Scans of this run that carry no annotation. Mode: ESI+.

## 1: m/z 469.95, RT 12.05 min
INTENSE, > 33 %: 332.168 / 461.146 / 451.212. MODERATE, 8–33 %: 451.218 / 438.160 / 435.135 / 333.177 / 466.170 / 442.183 / 453.141 / 451.206 / 445.161 / 445.167 / 440.187 / 437.152 / 460.161 / 452.119 / 467.186 / 447.172 / 447.145 / 454.148 / 463.232.

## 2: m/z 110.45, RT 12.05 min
INTENSE, > 33 %: 55.934 / 81.937 / 58.064 / 72.936. MODERATE, 8–33 %: 56.941 / 59.072 / 57.934 / 59.930 / 77.038 / 59.069 / 77.036 / 71.929. FAINT, ≤ 8 %: 62.929 / 60.985 / 67.934 / 53.038 / 79.941 / 80.048 / 99.086 / 51.022 / 79.053 / 53.938.

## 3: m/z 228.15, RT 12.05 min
INTENSE, > 33 %: 91.054 / 96.079 / 93.069 / 105.068 / 77.036 / 121.064 / 217.134 / 55.053 / 107.047 / 115.053 / 209.165 / 79.053 / 217.129 / 112.110 / 77.040 / 119.084 / 213.024 / 121.059 / 163.073 / 213.020 / 155.068 / 163.067.

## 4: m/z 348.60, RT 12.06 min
INTENSE, > 33 %: 256.063. MODERATE, 8–33 %: 213.020 / 329.153 / 257.066. FAINT, ≤ 8 %: 212.035 / 258.060 / 177.076.

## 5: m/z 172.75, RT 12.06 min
INTENSE, > 33 %: 160.050. MODERATE, 8–33 %: 132.054 / 158.091 / 158.095 / 56.941. FAINT, ≤ 8 %: 115.051 / 161.053 / 135.042 / 91.054 / 132.060 / 77.037 / 107.046 / 65.037 / 107.050 / 91.050 / 72.936 / 135.045 / 115.054 / 130.064 / 146.060 / 117.052 / 97.965.

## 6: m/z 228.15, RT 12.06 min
INTENSE, > 33 %: 91.054 / 96.079 / 93.069 / 213.022 / 105.069 / 220.129 / 77.040 / 77.037 / 55.052 / 79.055 / 213.026 / 217.131 / 119.085 / 136.077 / 129.067 / 132.081 / 79.053 / 212.033 / 107.050 / 121.062 / 93.073 / 119.046.

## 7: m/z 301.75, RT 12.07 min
INTENSE, > 33 %: 89.057 / 132.065 / 131.083 / 133.069 / 160.057 / 161.108 / 296.108 / 300.151 / 300.159 / 300.129 / 132.062 / 133.086 / 160.060 / 300.122 / 161.067 / 161.055 / 121.065 / 150.088 / 257.091 / 300.168 / 295.130 / 300.142.

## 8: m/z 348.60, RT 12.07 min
INTENSE, > 33 %: 256.066. MODERATE, 8–33 %: 213.022 / 329.153 / 212.038 / 257.066. FAINT, ≤ 8 %: 258.060 / 177.076 / 330.157.

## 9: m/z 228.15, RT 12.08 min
INTENSE, > 33 %: 91.052 / 93.069 / 96.081 / 93.072 / 77.037 / 96.078 / 213.018 / 105.068 / 107.047 / 213.022 / 121.064 / 191.118 / 58.064 / 55.054 / 70.064 / 111.042 / 149.058 / 77.040 / 107.052 / 220.131 / 155.070 / 120.054.

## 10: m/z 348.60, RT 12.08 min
INTENSE, > 33 %: 256.063. MODERATE, 8–33 %: 213.022 / 329.153 / 212.035. FAINT, ≤ 8 %: 257.066 / 258.062 / 177.079.

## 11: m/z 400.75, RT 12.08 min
INTENSE, > 33 %: 379.191 / 379.202. MODERATE, 8–33 %: 379.175 / 380.195 / 380.201 / 378.145 / 379.170 / 395.166 / 207.030 / 382.177 / 374.164 / 376.185 / 380.182 / 387.164 / 386.159 / 366.134 / 348.111 / 374.156. FAINT, ≤ 8 %: 380.209 / 395.152 / 393.123 / 375.162.

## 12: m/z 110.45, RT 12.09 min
INTENSE, > 33 %: 55.933 / 81.936 / 58.064 / 72.936. MODERATE, 8–33 %: 56.940 / 59.072 / 57.934 / 86.059 / 55.053 / 71.927 / 77.037 / 59.929 / 79.051 / 71.930. FAINT, ≤ 8 %: 62.928 / 80.047 / 60.985 / 91.054 / 69.068 / 51.023 / 67.933 / 53.037.

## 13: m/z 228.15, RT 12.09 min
INTENSE, > 33 %: 191.116 / 91.052 / 91.055 / 93.066 / 213.018 / 93.069 / 77.037 / 191.121 / 105.069 / 79.053 / 107.046 / 83.046 / 115.053 / 145.076 / 96.079 / 119.047 / 79.055 / 149.056 / 121.062 / 129.068 / 55.052 / 96.076.

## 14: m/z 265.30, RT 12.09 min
INTENSE, > 33 %: 256.063 / 213.020 / 256.068 / 256.142 / 256.056 / 256.146 / 212.035 / 263.086. MODERATE, 8–33 %: 91.052 / 263.139 / 177.074 / 173.065 / 177.079 / 258.107 / 256.135 / 260.164 / 205.091 / 121.061 / 133.048 / 178.086 / 199.082 / 162.092.

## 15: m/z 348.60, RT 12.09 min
INTENSE, > 33 %: 256.063. MODERATE, 8–33 %: 213.022 / 329.153 / 257.066. FAINT, ≤ 8 %: 212.035 / 258.060 / 177.078 / 330.155.

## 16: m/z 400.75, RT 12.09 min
INTENSE, > 33 %: 379.194 / 379.189 / 379.202. MODERATE, 8–33 %: 380.198 / 380.187. FAINT, ≤ 8 %: 395.163 / 395.174 / 380.212 / 392.166 / 380.174 / 378.197 / 394.131 / 381.190 / 374.183 / 374.192 / 377.130 / 381.157 / 384.156 / 395.155 / 376.188 / 380.160 / 396.165.

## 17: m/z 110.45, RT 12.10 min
INTENSE, > 33 %: 55.933 / 81.937 / 72.936 / 58.064. MODERATE, 8–33 %: 56.941 / 57.934 / 59.071 / 59.073 / 86.059 / 55.053 / 77.037 / 71.927 / 79.054 / 80.048. FAINT, ≤ 8 %: 59.928 / 62.927 / 67.934 / 60.984 / 69.033 / 53.038 / 91.051 / 70.063.

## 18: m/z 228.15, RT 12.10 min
INTENSE, > 33 %: 191.116 / 91.054 / 93.069 / 93.066 / 79.054 / 105.069 / 120.077 / 111.042 / 77.038 / 55.052 / 135.115 / 115.053 / 107.047 / 160.075 / 70.064 / 149.058 / 158.058 / 55.054 / 119.082 / 77.036 / 135.079 / 175.084.

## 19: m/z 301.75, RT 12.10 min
INTENSE, > 33 %: 89.059 / 133.082 / 133.085 / 133.088. MODERATE, 8–33 %: 295.169 / 161.107 / 295.162 / 283.173 / 295.155 / 177.109 / 233.014 / 161.112 / 162.006 / 261.009 / 261.005 / 177.115 / 233.018. FAINT, ≤ 8 %: 233.007 / 283.183 / 296.181 / 295.181 / 296.168.

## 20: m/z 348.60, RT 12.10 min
INTENSE, > 33 %: 256.063. MODERATE, 8–33 %: 213.020 / 329.153 / 329.148. FAINT, ≤ 8 %: 257.069 / 212.035 / 258.062 / 258.067 / 177.078 / 258.058 / 330.160 / 329.168.

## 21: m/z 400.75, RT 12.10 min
INTENSE, > 33 %: 379.192. MODERATE, 8–33 %: 380.196 / 380.204 / 380.190. FAINT, ≤ 8 %: 380.209 / 395.163 / 378.151 / 101.056 / 395.169 / 395.155 / 145.087 / 101.059 / 395.174 / 375.162 / 381.190 / 380.179 / 374.192 / 388.148 / 388.178 / 89.061 / 388.140 / 145.081.

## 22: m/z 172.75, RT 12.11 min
INTENSE, > 33 %: 158.095. MODERATE, 8–33 %: 143.072 / 146.058 / 115.053 / 118.064 / 91.052 / 117.055 / 159.099. FAINT, ≤ 8 %: 157.087 / 164.071 / 142.063 / 160.050 / 116.059 / 116.056 / 77.037 / 107.047 / 116.062 / 117.063 / 130.062 / 135.042 / 77.040 / 116.052.

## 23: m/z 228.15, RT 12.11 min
INTENSE, > 33 %: 191.116 / 93.068 / 105.068 / 79.054 / 55.053 / 91.052 / 115.051 / 191.121 / 160.073 / 77.038 / 107.047 / 121.062 / 106.065 / 77.036 / 93.072 / 120.077 / 83.046 / 146.058 / 117.067 / 165.054 / 150.074 / 111.042.

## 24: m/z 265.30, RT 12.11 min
INTENSE, > 33 %: 194.081 / 157.085 / 256.142 / 157.089 / 256.137 / 105.068 / 214.087 / 195.090 / 213.077 / 214.083 / 258.121 / 186.088 / 215.094 / 256.146 / 258.125 / 259.101 / 258.116 / 185.082 / 130.067 / 213.085 / 214.093 / 186.084.

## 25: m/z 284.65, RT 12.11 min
INTENSE, > 33 %: 89.059. MODERATE, 8–33 %: 133.083 / 132.065 / 160.059. FAINT, ≤ 8 %: 276.214 / 114.053 / 276.210 / 160.066 / 114.050 / 177.111 / 132.055 / 219.112 / 87.044 / 279.134 / 87.041 / 258.121 / 120.079 / 114.058 / 177.106 / 134.088 / 90.060 / 90.062.

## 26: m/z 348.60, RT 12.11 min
INTENSE, > 33 %: 256.063. MODERATE, 8–33 %: 213.020 / 329.148 / 329.153 / 212.037 / 257.064 / 89.058. FAINT, ≤ 8 %: 89.061 / 258.060 / 257.055 / 133.085 / 177.078 / 87.044 / 258.064 / 145.082 / 330.157 / 101.058 / 57.031 / 177.072 / 331.150 / 57.033 / 145.086.

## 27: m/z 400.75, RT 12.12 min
INTENSE, > 33 %: 379.192. MODERATE, 8–33 %: 380.198 / 380.193 / 380.204 / 380.187. FAINT, ≤ 8 %: 380.209 / 395.160 / 395.155 / 374.194 / 395.166 / 379.170 / 395.174 / 391.132 / 381.204 / 396.166 / 389.164 / 381.198 / 393.167 / 381.190 / 307.108 / 380.165 / 377.174.

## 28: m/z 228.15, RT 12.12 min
INTENSE, > 33 %: 91.052 / 93.070 / 77.037 / 79.053 / 120.080 / 93.068 / 105.067 / 115.054 / 107.049 / 121.062 / 128.059 / 103.052 / 165.054 / 58.064 / 150.072 / 130.062 / 72.935 / 118.063 / 111.043 / 191.112 / 163.080 / 107.052.

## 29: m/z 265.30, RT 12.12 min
INTENSE, > 33 %: 194.081. MODERATE, 8–33 %: 157.089 / 195.090 / 258.121 / 214.085 / 213.075 / 214.081 / 186.093 / 157.083 / 192.089 / 256.144 / 211.086 / 129.067 / 263.139 / 247.130 / 195.082 / 157.092 / 255.114 / 205.098 / 211.078 / 213.090 / 260.125.

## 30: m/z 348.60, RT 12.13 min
INTENSE, > 33 %: 256.061. MODERATE, 8–33 %: 213.022 / 213.018 / 89.058 / 329.151 / 329.158 / 257.064 / 257.059 / 329.145 / 212.035 / 213.026 / 133.083 / 145.084. FAINT, ≤ 8 %: 329.163 / 87.044 / 145.087 / 258.062 / 332.148 / 101.059 / 331.153 / 332.119 / 258.067.

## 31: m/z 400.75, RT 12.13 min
INTENSE, > 33 %: 379.192 / 379.197. MODERATE, 8–33 %: 380.198 / 380.193 / 380.204 / 380.187. FAINT, ≤ 8 %: 395.163 / 381.201 / 395.158 / 380.176 / 395.171 / 381.195 / 390.200 / 396.132 / 375.189 / 395.152 / 374.121 / 386.195 / 389.141 / 392.138 / 374.186 / 383.166.

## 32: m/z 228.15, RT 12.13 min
INTENSE, > 33 %: 91.052 / 93.066 / 93.069 / 105.069 / 121.062 / 79.054 / 55.054 / 77.036 / 79.051 / 131.084 / 130.062 / 115.053 / 107.049 / 120.082 / 83.047 / 93.072 / 160.073 / 165.051 / 105.065 / 111.040 / 120.079 / 77.038.

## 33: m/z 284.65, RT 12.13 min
INTENSE, > 33 %: 89.058 / 132.065 / 160.059. MODERATE, 8–33 %: 133.085 / 133.082 / 132.071 / 276.053 / 195.084 / 276.049 / 114.055 / 282.220 / 134.094 / 195.088 / 86.058 / 277.046 / 114.050 / 150.053 / 277.055 / 149.022 / 90.062 / 276.063 / 218.117.

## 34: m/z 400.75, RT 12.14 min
INTENSE, > 33 %: 379.192. MODERATE, 8–33 %: 380.196 / 380.204. FAINT, ≤ 8 %: 380.209 / 395.169 / 379.167 / 381.201 / 395.158 / 381.124 / 381.193 / 395.180 / 372.122 / 376.158 / 381.108 / 376.179 / 394.159 / 89.058 / 381.135 / 395.144 / 378.167 / 391.141 / 396.166.

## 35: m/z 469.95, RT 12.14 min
INTENSE, > 33 %: 451.117 / 445.099 / 381.119 / 445.111 / 451.132 / 381.127 / 445.120 / 445.167 / 365.147 / 365.139 / 365.157 / 452.128 / 453.224. MODERATE, 8–33 %: 439.204 / 434.152 / 453.230 / 446.098 / 468.209 / 381.102 / 447.106 / 381.141 / 383.122.

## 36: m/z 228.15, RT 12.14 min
INTENSE, > 33 %: 91.052 / 77.037 / 93.069 / 115.053 / 105.067 / 79.053 / 79.055 / 107.046 / 107.049 / 58.065 / 130.064 / 133.072 / 137.058 / 55.053 / 111.042 / 131.084 / 111.039 / 165.054 / 121.064 / 119.046 / 128.059 / 161.057.

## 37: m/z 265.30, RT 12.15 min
INTENSE, > 33 %: 194.083. MODERATE, 8–33 %: 195.086 / 195.090 / 211.082 / 211.086 / 193.075 / 247.130 / 108.042. FAINT, ≤ 8 %: 258.114 / 220.116 / 110.057 / 195.097 / 260.134 / 105.068 / 211.092 / 193.079 / 247.136 / 129.065 / 148.072 / 180.085 / 158.095 / 165.069.

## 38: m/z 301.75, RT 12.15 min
INTENSE, > 33 %: 116.106. MODERATE, 8–33 %: 72.080 / 56.048 / 74.059 / 98.095 / 291.172 / 291.167 / 190.085 / 232.095 / 232.102 / 190.079. FAINT, ≤ 8 %: 117.107 / 152.067 / 117.110 / 148.074 / 194.077 / 291.157 / 194.081 / 152.072 / 148.069 / 120.077 / 148.077.

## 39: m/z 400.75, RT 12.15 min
INTENSE, > 33 %: 379.192. MODERATE, 8–33 %: 380.196 / 380.201. FAINT, ≤ 8 %: 395.169 / 379.167 / 395.160 / 381.121 / 89.058 / 381.201 / 395.155 / 381.141 / 254.068 / 219.070 / 385.144 / 381.116 / 376.174 / 133.082 / 336.105 / 377.133 / 380.177 / 388.120 / 386.162.

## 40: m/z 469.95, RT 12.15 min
INTENSE, > 33 %: 381.119 / 451.120 / 381.113 / 445.102 / 451.132 / 365.147. MODERATE, 8–33 %: 365.141 / 383.119 / 383.125 / 365.136 / 383.114 / 446.101 / 337.096 / 382.131 / 365.160 / 446.110 / 461.077 / 385.117 / 453.129 / 453.234 / 277.095 / 463.063.

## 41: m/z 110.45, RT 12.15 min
INTENSE, > 33 %: 55.934 / 72.936 / 81.937 / 58.064. MODERATE, 8–33 %: 57.934 / 59.072 / 56.941 / 86.059 / 77.037 / 62.928 / 60.985 / 59.929 / 71.927. FAINT, ≤ 8 %: 79.053 / 55.053 / 80.047 / 80.049 / 67.934 / 91.052 / 53.938 / 53.038 / 70.063.

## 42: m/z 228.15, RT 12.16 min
INTENSE, > 33 %: 59.048 / 91.054 / 107.047 / 79.053 / 77.036 / 77.038 / 59.050 / 105.067 / 105.069 / 93.068 / 121.062 / 83.047 / 93.072 / 203.082 / 160.073 / 119.082 / 146.095 / 160.076 / 159.082 / 55.054 / 91.058 / 55.051.

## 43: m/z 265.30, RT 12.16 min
INTENSE, > 33 %: 194.083. MODERATE, 8–33 %: 195.090 / 195.086 / 194.093 / 108.043 / 211.084 / 193.071 / 193.075 / 220.116. FAINT, ≤ 8 %: 247.127 / 263.084 / 115.054 / 119.084 / 247.134 / 260.125 / 260.130 / 201.096 / 121.064 / 180.085 / 117.067 / 192.089 / 213.100.

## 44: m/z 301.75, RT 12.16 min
INTENSE, > 33 %: 116.106. MODERATE, 8–33 %: 56.048 / 72.079 / 74.059 / 98.095 / 291.167 / 190.087 / 291.172 / 232.095. FAINT, ≤ 8 %: 190.090 / 117.110 / 148.074 / 152.067 / 117.107 / 194.079 / 194.083 / 98.102.

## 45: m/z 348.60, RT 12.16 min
INTENSE, > 33 %: 256.063 / 89.058 / 256.068 / 133.085 / 87.043 / 329.148 / 333.139 / 131.066. MODERATE, 8–33 %: 136.072 / 331.161 / 213.018 / 334.185 / 213.022 / 161.058 / 87.040 / 113.059 / 333.133 / 87.047 / 296.096 / 257.066 / 329.140 / 334.154.

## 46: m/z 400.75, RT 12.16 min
INTENSE, > 33 %: 379.194 / 379.189 / 379.205. MODERATE, 8–33 %: 380.190 / 380.196 / 380.185 / 380.204 / 381.113 / 381.119 / 381.132. FAINT, ≤ 8 %: 395.169 / 396.155 / 337.096 / 381.143 / 395.130 / 133.085 / 395.180 / 249.042 / 391.191 / 388.134 / 293.072 / 388.173.

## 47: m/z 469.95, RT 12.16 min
INTENSE, > 33 %: 381.119 / 445.105 / 445.099 / 451.120 / 451.114 / 365.147 / 365.152 / 365.139. MODERATE, 8–33 %: 383.117 / 382.120 / 382.125 / 445.132 / 383.128 / 451.150 / 381.105 / 446.110 / 452.128 / 451.144 / 379.121 / 233.070 / 453.225 / 383.133.

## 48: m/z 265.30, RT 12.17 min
INTENSE, > 33 %: 194.083 / 72.043. MODERATE, 8–33 %: 195.091 / 195.084 / 247.130 / 193.073 / 72.041 / 129.065 / 107.047 / 108.043 / 180.087 / 211.084 / 201.064 / 113.068 / 220.116 / 193.069 / 211.080 / 247.123 / 201.060 / 136.072 / 167.070 / 190.085.

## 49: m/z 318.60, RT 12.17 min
INTENSE, > 33 %: 310.182 / 220.116 / 116.105 / 89.058 / 117.110 / 56.047 / 56.049. MODERATE, 8–33 %: 133.085 / 107.047 / 74.059 / 117.105 / 277.130 / 148.060 / 292.178 / 277.134 / 72.080 / 89.054 / 133.082 / 190.085 / 277.125 / 117.114 / 311.179.

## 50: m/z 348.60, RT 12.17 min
INTENSE, > 33 %: 256.066 / 89.059 / 133.083 / 89.057 / 256.059 / 333.172 / 334.169 / 334.187 / 331.158 / 334.192 / 346.157 / 87.041 / 332.150 / 329.156. MODERATE, 8–33 %: 89.054 / 256.052 / 336.182 / 341.142 / 331.150 / 329.148 / 87.045 / 343.126.

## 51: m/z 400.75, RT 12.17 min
INTENSE, > 33 %: 379.194 / 379.186. MODERATE, 8–33 %: 381.116 / 381.121 / 380.193 / 381.127 / 391.193 / 380.201 / 384.123 / 380.165 / 390.161 / 209.045 / 337.091 / 209.041 / 379.172 / 391.205 / 380.187 / 374.186 / 384.167 / 374.154 / 375.192 / 387.142.

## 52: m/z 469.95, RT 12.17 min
INTENSE, > 33 %: 381.119 / 451.123 / 445.105 / 365.149. MODERATE, 8–33 %: 383.116 / 382.114 / 447.097 / 382.131 / 467.104 / 452.122 / 461.197 / 453.224 / 446.106 / 380.124 / 321.123 / 461.080 / 439.218 / 445.143 / 440.184 / 467.180 / 233.074 / 436.193.

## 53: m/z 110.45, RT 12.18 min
INTENSE, > 33 %: 55.934 / 81.937 / 58.064 / 72.936. MODERATE, 8–33 %: 56.941 / 59.072 / 57.935 / 77.037 / 71.930 / 71.927. FAINT, ≤ 8 %: 80.048 / 59.929 / 62.929 / 55.052 / 77.040 / 62.927 / 53.938 / 91.052 / 60.985 / 67.933 / 53.038 / 65.037.

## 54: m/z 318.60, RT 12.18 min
INTENSE, > 33 %: 220.118. MODERATE, 8–33 %: 148.060 / 310.179 / 107.050 / 116.106 / 277.127 / 107.046 / 221.119 / 116.103 / 56.047 / 117.108 / 116.109 / 164.094. FAINT, ≤ 8 %: 284.114 / 72.080 / 292.171 / 136.060 / 74.058 / 259.121 / 314.138 / 277.139 / 164.091.

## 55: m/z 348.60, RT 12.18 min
INTENSE, > 33 %: 256.061 / 87.043 / 334.187 / 334.195 / 89.057 / 334.172 / 334.180 / 111.045 / 256.070 / 331.156 / 133.086 / 329.140 / 240.107 / 192.087 / 133.082 / 333.174 / 192.083 / 334.167 / 332.155 / 329.151 / 332.178 / 333.146.

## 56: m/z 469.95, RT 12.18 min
INTENSE, > 33 %: 451.123 / 445.102 / 381.119 / 445.111 / 381.130 / 381.113 / 451.132 / 453.218 / 381.108 / 365.147 / 365.155 / 451.105 / 445.087 / 438.166. MODERATE, 8–33 %: 451.141 / 452.116 / 452.119 / 365.165 / 453.236 / 382.125 / 453.230 / 383.111.

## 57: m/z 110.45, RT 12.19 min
INTENSE, > 33 %: 55.934 / 72.937 / 58.064 / 81.936. MODERATE, 8–33 %: 59.072 / 56.941 / 57.934 / 62.928 / 77.037 / 77.040 / 71.927 / 59.929 / 67.934. FAINT, ≤ 8 %: 60.985 / 70.064 / 53.038 / 80.048 / 65.038 / 71.930 / 80.051 / 51.023 / 91.050.

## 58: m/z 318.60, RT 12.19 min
INTENSE, > 33 %: 220.118. MODERATE, 8–33 %: 148.062 / 148.057 / 107.046 / 107.049 / 221.119 / 310.184. FAINT, ≤ 8 %: 277.134 / 116.105 / 277.123 / 310.191 / 89.058 / 164.092 / 211.086 / 277.127 / 310.179 / 164.089 / 221.111 / 284.114 / 116.108 / 259.112 / 56.048.

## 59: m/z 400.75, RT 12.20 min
INTENSE, > 33 %: 379.191 / 379.186. MODERATE, 8–33 %: 379.175 / 391.191 / 380.198 / 209.041 / 209.045 / 126.128 / 391.185 / 380.193 / 380.204 / 381.168 / 395.166 / 384.183 / 376.168 / 388.178 / 391.196 / 374.186 / 388.162 / 382.158 / 392.180 / 380.187.

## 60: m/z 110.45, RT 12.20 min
INTENSE, > 33 %: 58.064 / 55.934 / 81.936 / 72.936. MODERATE, 8–33 %: 56.941 / 57.934 / 59.072 / 77.037 / 71.929 / 59.929. FAINT, ≤ 8 %: 62.928 / 60.985 / 80.047 / 53.037 / 53.938 / 51.022 / 67.933 / 91.052 / 79.940 / 65.038 / 79.053 / 80.051.

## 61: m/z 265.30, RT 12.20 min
INTENSE, > 33 %: 72.044. MODERATE, 8–33 %: 129.067 / 113.069 / 113.073 / 201.066 / 129.059. FAINT, ≤ 8 %: 258.107 / 107.046 / 73.050 / 257.127 / 183.053 / 127.049 / 113.076 / 112.037 / 124.074 / 155.058 / 70.063 / 143.082 / 239.116 / 127.046 / 262.140 / 121.062.

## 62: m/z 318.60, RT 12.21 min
INTENSE, > 33 %: 220.118. MODERATE, 8–33 %: 148.060 / 107.046 / 221.123 / 221.119 / 164.091. FAINT, ≤ 8 %: 211.086 / 211.082 / 221.128 / 239.079 / 277.130 / 277.123 / 136.062 / 314.133 / 149.059 / 316.161 / 315.141 / 221.111 / 316.151 / 284.109 / 173.095 / 312.116.

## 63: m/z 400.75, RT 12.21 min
INTENSE, > 33 %: 379.189 / 379.194. MODERATE, 8–33 %: 126.125 / 126.130 / 209.041 / 380.190 / 355.124 / 391.191 / 209.045 / 327.085 / 379.172 / 391.199 / 382.150 / 380.198 / 375.115 / 379.213 / 372.166 / 381.195 / 372.187 / 380.204 / 391.179 / 377.149.

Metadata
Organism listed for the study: Water
Method: in-house method, reversed-phase LC-HRMS
Material: river water passive sampler extract
